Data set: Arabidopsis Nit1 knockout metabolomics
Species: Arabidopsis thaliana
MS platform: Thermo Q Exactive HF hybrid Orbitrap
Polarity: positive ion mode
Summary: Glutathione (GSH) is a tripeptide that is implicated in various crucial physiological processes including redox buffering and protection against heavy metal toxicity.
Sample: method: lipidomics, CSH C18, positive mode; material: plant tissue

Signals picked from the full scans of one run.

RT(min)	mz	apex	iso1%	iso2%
4.52	406.794	6.8e5	56	-
4.52	397.347	2.8e6	32	-
4.52	409.384	9.1e5	35	-
4.52	806.578	9.0e5	61	-
4.52	159.011	5.5e5	-	-
4.53	878.577	5.1e6	53	17
4.53	784.556	4.9e6	46	13
4.53	444.421	1.3e6	40	-
4.53	429.373	1.2e6	32	-
4.53	909.501	8.6e5	66	-
4.53	447.348	6.4e5	-	-
4.53	350.255	5.7e5	-	-
4.54	861.551	2.7e6	49	-
4.54	700.493	2.1e6	47	-
4.54	734.581	1.1e6	51	-
4.54	445.368	1.0e6	-	-
4.54	938.595	9.1e5	-	-
4.54	774.564	8.6e5	68	-
4.54	417.337	8.1e5	-	-
4.54	747.604	5.6e5	-	-
4.54	718.539	1.9e6	35	-
4.54	806.534	1.0e6	-	-
4.54	751.535	9.2e5	-	-
4.54	307.227	6.8e5	-	-
4.54	545.457	6.3e5	-	-
4.54	905.579	5.7e5	-	-
4.55	337.274	4.9e6	22	-
4.55	563.468	4.5e6	38	-
4.55	309.243	3.5e6	-	-
4.55	192.388	1.2e6	-	-
4.56	571.472	4.8e6	39	-
4.56	192.137	2.6e6	-	-
4.56	192.143	1.6e6	-	-
4.56	403.771	1.3e6	-	-
4.56	810.573	1.0e6	-	-
4.56	192.393	7.5e5	-	-
4.56	756.170	2.2e6	-	-
4.56	311.258	1.1e6	-	-
4.57	184.074	3.8e6	-	-
4.57	189.637	2.6e6	-	-
4.57	189.642	1.9e6	-	-
4.58	782.435	1.8e6	-	-
4.58	125.000	7.0e5	-	-
4.60	782.963	1.6e6	-	-
4.61	313.274	4.6e6	30	-
4.61	573.488	4.5e6	49	-
4.61	233.154	2.8e6	-	-
4.61	196.141	2.2e6	-	-
4.61	233.161	1.7e6	-	-
4.61	233.405	1.5e6	-	-
4.61	770.944	1.2e6	-	-
4.61	786.532	4.1e6	58	-
4.61	804.554	2.8e6	-	-
4.61	937.587	2.8e6	76	-
4.61	196.146	1.4e6	-	-
4.61	233.411	7.1e5	-	-
4.63	589.520	8.1e5	-	-
4.63	783.640	4.1e6	-	-
4.63	891.564	1.4e6	-	-
4.63	805.556	1.4e6	-	-
4.64	570.510	4.0e6	38	-
4.64	750.565	2.2e6	58	-
4.64	963.604	2.0e6	58	-
4.64	599.502	1.1e6	-	-
4.65	826.596	3.7e6	55	20
4.65	413.802	3.3e6	39	-
4.65	806.532	2.8e6	50	-
4.65	339.290	1.3e6	-	-
4.66	198.647	4.2e6	-	-
4.66	198.892	3.4e6	-	-
4.66	777.553	3.2e6	58	-
4.66	821.589	2.3e6	-	-
4.66	198.898	2.2e6	-	-
4.66	137.369	1.6e6	-	-
4.66	184.629	1.1e6	-	-
4.66	137.373	1.0e6	-	-
4.66	864.658	1.0e6	-	-
4.67	808.545	1.1e6	-	-
4.67	153.872	9.6e5	-	-
4.67	632.526	8.5e5	-	-
4.67	184.634	7.2e5	-	-
4.67	767.563	7.7e5	-	-
4.67	137.620	5.3e5	-	-
4.68	214.101	1.1e6	-	-
4.68	217.089	9.8e5	-	-
4.68	892.567	7.2e5	-	-
4.68	426.810	5.5e5	-	-
4.69	743.485	1.6e6	-	-
4.69	179.139	9.0e5	-	-
4.69	186.135	8.3e5	-	-
4.69	179.144	5.9e5	-	-
4.69	815.507	6.7e5	-	-
4.69	790.560	6.2e5	56	-
4.70	214.102	1.3e6	-	-
4.71	769.501	1.3e6	38	-
4.71	681.474	1.1e6	48	-
4.71	874.641	8.1e5	58	-
4.71	921.635	5.8e5	-	-
4.71	160.023	5.7e5	-	-
4.72	736.491	1.7e6	49	-
4.72	864.620	1.2e6	65	-
4.72	573.488	2.8e6	41	-
4.73	728.524	5.1e6	47	16
4.73	178.624	4.1e6	12	-
4.73	178.629	2.7e6	16	-
4.73	178.874	1.8e6	-	-
4.73	178.879	1.1e6	-	-
4.73	202.143	6.8e5	-	-
4.73	143.873	6.4e5	-	-
4.73	191.133	5.9e5	-	-
4.74	526.432	7.6e5	-	-
4.74	185.127	3.6e6	14	-
4.74	185.133	2.3e6	-	-
4.74	599.503	2.2e6	42	-
4.74	185.378	1.6e6	-	-
4.74	185.384	1.0e6	-	-
4.75	754.539	2.1e6	48	-
4.75	643.529	8.5e5	58	-
4.77	569.436	2.7e6	44	8
4.77	854.576	2.2e6	40	-
4.77	578.523	1.3e6	-	-
4.77	706.539	1.3e6	57	-
4.77	837.550	1.2e6	-	-
4.77	860.603	8.0e5	50	-
4.77	759.564	6.8e5	-	-
4.77	907.561	6.1e5	77	-
4.78	989.619	1.9e6	55	-
4.78	762.505	3.6e6	44	-
4.78	903.565	2.8e6	60	21
4.78	641.515	2.4e6	46	-
4.78	923.516	2.1e6	88	53
4.78	236.168	1.7e6	11	-
4.78	799.534	1.3e6	-	-
4.78	704.519	1.3e6	41	-
4.78	366.264	1.1e6	-	-
4.78	838.556	1.1e6	42	-
4.78	937.587	1.0e6	57	27
4.78	461.363	8.5e5	-	-
4.78	478.390	7.5e5	31	-
4.78	713.496	7.1e5	-	-
4.78	882.616	6.6e5	51	-
4.78	826.596	6.1e5	-	-
4.79	760.594	2.4e6	35	11
4.79	156.113	8.2e5	-	-
4.80	236.074	8.5e5	-	-
4.80	159.031	7.4e5	-	-
4.81	909.540	1.9e6	68	31
4.81	887.570	1.1e6	62	21
4.81	219.048	6.1e5	-	-
4.81	787.534	4.5e6	44	14
4.81	673.482	2.0e6	44	12
4.81	695.464	1.9e6	35	18
4.81	773.518	1.3e6	54	15
4.81	395.368	1.1e6	-	-
4.81	769.567	9.4e5	-	-
4.81	603.500	8.6e5	-	-
4.81	214.100	7.7e5	-	-
4.81	892.608	5.8e5	63	-
4.81	325.221	5.8e5	-	-
4.82	905.507	3.9e6	79	43
4.82	722.555	1.9e6	48	-
4.82	187.062	7.7e5	-	-
4.82	187.058	5.3e5	-	-
4.83	864.589	2.4e6	52	18
4.83	883.538	2.0e6	49	-
4.85	744.562	3.3e6	44	-
4.85	749.518	1.3e6	61	-
4.85	810.564	5.5e5	54	-
4.86	745.501	4.1e6	59	-
4.86	748.612	1.4e6	-	-
4.86	242.121	5.6e5	-	-
4.86	769.581	6.3e5	-	-
4.87	908.632	2.6e6	53	13
4.87	792.555	2.0e6	61	-
4.87	913.588	1.9e6	54	-
4.87	192.639	1.1e6	-	-
4.87	816.651	9.6e5	78	34
4.87	192.645	7.2e5	-	-
4.87	200.074	6.9e5	-	-
4.87	695.615	6.8e5	59	-
4.87	944.647	6.0e5	58	-
4.87	258.098	5.7e5	-	-
4.88	613.267	4.7e6	35	-
4.88	425.802	4.0e6	46	-
4.88	891.564	3.7e6	67	16
4.88	324.217	3.3e6	-	-
4.88	747.609	2.7e6	-	-
4.88	717.527	2.4e6	-	-
4.88	604.496	2.2e6	23	-
4.88	754.537	2.1e6	47	-
4.88	424.298	1.7e6	31	-
4.88	368.235	1.7e6	22	-
4.88	183.135	1.2e6	-	-
4.88	416.365	1.2e6	39	-
4.88	301.141	1.2e6	29	-
4.88	300.145	1.2e6	-	-
4.88	429.373	1.1e6	-	-
4.88	919.560	9.3e5	76	-
4.88	869.544	8.6e5	49	36
4.88	605.516	8.4e5	43	-
